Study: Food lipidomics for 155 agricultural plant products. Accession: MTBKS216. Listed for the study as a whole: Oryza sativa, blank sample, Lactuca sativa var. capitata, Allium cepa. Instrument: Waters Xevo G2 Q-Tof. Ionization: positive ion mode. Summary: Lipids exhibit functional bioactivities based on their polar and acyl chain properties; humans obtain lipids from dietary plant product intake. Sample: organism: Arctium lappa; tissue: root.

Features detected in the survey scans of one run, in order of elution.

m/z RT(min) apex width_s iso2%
717.425 8.07 3.2e2 2 -
575.506 8.07 2.9e2 4 -
695.463 8.07 6.1e2 3 -
690.476 8.07 6.8e2 2 -
155.114 8.07 4.3e2 2 -
695.447 8.07 3.6e2 1 -
716.521 8.08 4.0e2 3 -
926.805 8.08 3.9e2 3 -
926.767 8.08 3.5e2 1 -
965.836 8.08 3.4e2 2 -
118.087 8.08 2.7e2 3 -
782.721 8.09 8.1e2 3 -
190.958 8.09 7.6e2 7 -
924.810 8.09 6.6e2 1 -
169.137 8.09 4.1e2 2 -
963.819 8.09 3.1e2 3 -
821.723 8.09 3.2e2 2 -
783.737 8.09 2.8e2 2 -
964.815 8.10 4.7e2 3 -
716.532 8.10 3.7e2 1 -
392.288 8.10 3.6e2 1 -
118.085 8.10 2.8e2 4 -
125.103 8.10 2.7e2 2 -
712.498 8.10 5.7e2 2 -
886.786 8.10 5.2e2 4 -
695.475 8.10 4.4e2 2 -
820.740 8.11 7.3e2 2 -
688.482 8.11 3.8e2 3 -
783.577 8.11 2.9e2 1 -
228.202 8.11 2.9e2 2 -
924.779 8.12 6.3e2 2 -
808.739 8.12 5.8e2 5 -
809.740 8.12 5.2e2 2 -
1069.357 8.12 4.4e2 1 -
183.148 8.12 4.1e2 1 -
713.493 8.12 4.1e2 4 -
1071.359 8.12 4.5e2 2 -
871.593 8.12 3.5e2 2 -
870.752 8.12 2.8e2 1 -
951.811 8.13 5.6e2 4 -
129.100 8.13 5.4e2 2 -
151.124 8.13 4.9e2 2 -
169.128 8.13 4.5e2 4 -
171.148 8.13 3.4e2 5 -
774.526 8.14 2.7e2 3 -
188.957 8.14 9.4e2 10 -
139.121 8.14 2.8e2 6 -
953.850 8.14 2.7e2 2 -
952.820 8.14 5.6e2 4 -
809.731 8.14 4.8e2 2 -
409.372 8.15 6.7e2 2 -
149.028 8.15 5.2e2 1 -
279.160 8.15 3.9e2 4 -
241.205 8.15 3.9e2 3 -
716.512 8.16 3.2e2 5 -
925.818 8.16 4.2e2 3 -
1069.370 8.16 3.8e2 3 -
111.092 8.16 3.4e2 8 -
808.753 8.17 9.1e2 3 -
951.829 8.17 7.0e2 5 -
683.645 8.17 5.1e2 3 -
888.798 8.17 4.7e2 3 -
149.021 8.17 4.6e2 3 -
887.771 8.17 6.4e2 2 -
715.506 8.17 6.4e2 4 -
129.103 8.17 3.5e2 2 -
170.125 8.18 7.5e2 8 -
691.510 8.18 3.3e2 6 -
809.741 8.18 2.9e2 4 -
810.742 8.18 2.9e2 2 -
887.787 8.19 7.2e2 3 -
688.479 8.19 5.0e2 2 -
758.578 8.19 4.8e2 3 -
782.553 8.19 3.4e2 4 -
944.840 8.21 6.0e2 3 -
901.837 8.21 5.5e2 6 -
961.824 8.21 4.6e2 4 -
118.090 8.21 4.1e2 2 -
129.101 8.21 3.8e2 5 -
878.702 8.21 3.4e2 6 -
886.774 8.22 8.9e2 3 -
1003.866 8.22 7.4e2 3 -
797.746 8.22 4.7e2 4 -
929.821 8.22 4.2e2 7 -
960.822 8.22 3.5e2 5 -
167.033 8.22 3.2e2 11 -
1002.876 8.23 8.1e2 5 -
947.801 8.23 3.9e2 3 -
1003.892 8.23 3.6e2 4 -
848.772 8.23 2.9e2 4 -
697.477 8.24 3.7e2 6 -
695.455 8.24 8.5e2 4 -
904.774 8.24 4.2e2 3 -
834.759 8.25 7.5e2 5 -
713.505 8.25 5.2e2 6 -
392.293 8.25 3.8e2 5 -
939.817 8.27 7.9e2 6 -
901.779 8.27 7.6e2 3 -
942.833 8.27 5.0e2 3 -
872.609 8.27 4.1e2 6 -
183.147 8.28 4.3e2 6 -
758.567 8.28 4.0e2 3 -
413.268 8.28 2.9e2 3 -
1014.872 8.28 2.8e2 4 -
846.747 8.28 2.7e2 2 -
169.131 8.29 6.6e2 4 -
714.518 8.29 6.2e2 2 -
903.738 8.29 5.3e2 3 -
782.574 8.29 4.8e2 4 -
129.104 8.29 4.1e2 3 -
695.446 8.29 3.6e2 3 -
427.382 8.29 3.0e2 3 -
715.504 8.29 6.7e2 2 -
941.821 8.29 6.4e2 3 -
797.752 8.29 5.2e2 3 -
149.024 8.30 9.4e2 2 -
190.960 8.30 9.2e2 4 -
838.775 8.30 4.2e2 1 -
937.801 8.30 3.0e2 2 -
167.032 8.30 3.8e2 3 -
673.480 8.30 3.8e2 2 -
901.797 8.30 3.7e2 1 -
690.499 8.31 9.0e2 3 -
936.798 8.31 5.1e2 2 -
860.766 8.31 3.8e2 4 -
151.124 8.31 3.7e2 3 -
279.161 8.31 5.8e2 2 -
599.494 8.31 3.3e2 3 -
171.134 8.31 3.1e2 1 -
965.841 8.32 5.4e2 1 -
712.504 8.32 4.8e2 2 -
169.132 8.32 5.1e2 1 -
796.739 8.33 9.1e2 5 -
822.740 8.33 5.3e2 2 -
941.854 8.33 3.5e2 2 -
695.459 8.33 2.8e2 1 -
823.760 8.34 5.5e2 4 -
714.480 8.34 5.2e2 3 -
171.145 8.34 4.6e2 2 -
966.836 8.34 6.5e2 3 -
139.121 8.34 4.6e2 1 -
691.501 8.34 4.2e2 1 -
860.755 8.34 4.0e2 2 -
392.285 8.35 7.0e2 5 -
688.483 8.35 4.2e2 3 -
871.569 8.35 3.1e2 1 -
409.381 8.36 5.1e2 4 -
719.451 8.36 3.1e2 2 -
929.747 8.36 2.7e2 2 -
715.511 8.37 7.5e2 2 -
241.211 8.37 6.2e2 2 -
575.506 8.37 5.1e2 2 -
860.782 8.37 3.8e2 3 -
824.754 8.37 3.0e2 3 -
712.494 8.37 6.7e2 2 -
782.568 8.37 4.4e2 3 -
338.343 8.38 5.9e2 2 -
966.820 8.38 6.9e2 2 -
241.204 8.39 5.7e2 3 -
167.037 8.39 5.0e2 2 -
279.160 8.39 4.6e2 5 -
149.930 8.39 8.5e2 3 -
939.803 8.39 5.4e2 1 -
139.122 8.39 4.7e2 4 -
1205.336 8.39 4.4e2 2 -
697.483 8.39 3.3e2 4 -
695.459 8.40 4.7e2 3 -
1188.957 8.40 3.3e2 2 -
758.573 8.40 6.8e2 1 -
1204.352 8.40 5.5e2 2 -
887.797 8.41 5.6e2 2 -
811.743 8.41 3.7e2 4 -
118.088 8.41 4.8e2 2 -
871.564 8.41 3.8e2 2 -
717.451 8.41 3.6e2 3 -
860.756 8.41 3.5e2 1 -
824.760 8.41 3.0e2 2 -
279.164 8.41 2.8e2 2 -
1203.337 8.42 9.4e2 2 -
823.741 8.42 8.7e2 3 -
863.774 8.42 4.5e2 1 -
953.814 8.42 3.8e2 2 -
714.518 8.42 6.5e2 2 -
673.460 8.43 5.5e2 2 -
409.375 8.43 6.0e2 2 -
171.150 8.43 3.4e2 3 -
926.802 8.43 3.3e2 3 -
892.532 8.43 3.1e2 1 -
782.580 8.43 2.7e2 4 -
688.498 8.44 5.9e2 2 -
1205.342 8.44 5.4e2 2 -
690.501 8.44 9.1e2 2 -
811.758 8.44 6.4e2 2 -
139.127 8.44 5.2e2 3 -
199.175 8.44 4.1e2 2 -
928.816 8.44 3.3e2 2 -
392.296 8.44 2.8e2 3 -
913.804 8.44 8.4e2 3 -
758.566 8.44 6.1e2 2 -
912.820 8.44 5.8e2 2 -
